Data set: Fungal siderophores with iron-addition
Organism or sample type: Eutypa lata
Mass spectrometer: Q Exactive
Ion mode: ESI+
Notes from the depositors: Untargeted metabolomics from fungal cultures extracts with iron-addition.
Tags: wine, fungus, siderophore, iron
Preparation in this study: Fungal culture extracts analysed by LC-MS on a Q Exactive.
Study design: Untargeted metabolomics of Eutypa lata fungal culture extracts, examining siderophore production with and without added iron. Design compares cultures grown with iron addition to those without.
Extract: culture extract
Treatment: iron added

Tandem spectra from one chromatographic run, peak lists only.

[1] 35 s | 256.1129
strong (>30%): 123.079 154.043 256.113
medium (5-30%): 84.960 90.977 122.071 187.028 205.038 233.033 238.102
weak (<5%): 111.042 113.017 168.063 173.012 191.023 215.023 232.928 237.908

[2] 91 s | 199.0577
strong (>30%): 199.058
medium (5-30%): 123.081 135.092 181.087 181.122
weak (<5%): 95.086 110.944

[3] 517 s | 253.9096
strong (>30%): 90.977
medium (5-30%): 219.174 225.915
weak (<5%): 87.044 95.086 113.096 119.085 131.106 145.102 175.148 191.143 201.164 213.923 230.958

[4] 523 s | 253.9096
strong (>30%): 90.977
medium (5-30%): 219.174 225.915
weak (<5%): 95.085 105.070 113.096 119.086 145.101 164.976 175.148 191.144 201.164 213.922 237.186 243.927

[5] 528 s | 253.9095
strong (>30%): 90.977
medium (5-30%): 219.174 225.915
weak (<5%): 84.869 87.044 90.114 95.086 113.096 119.086 145.101 181.913 191.143 213.923

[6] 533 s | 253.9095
strong (>30%): 90.977
medium (5-30%): 219.175 225.915
weak (<5%): 84.960 87.044 113.096 119.086 126.893 145.101 159.116 168.160 175.148 191.143 198.762 201.163 212.944 230.955 245.010

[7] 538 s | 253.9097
strong (>30%): 90.977
medium (5-30%): 219.174 225.915
weak (<5%): 75.887 76.087 87.044 95.085 113.096 183.912 201.164 212.946 213.923 226.921 230.956
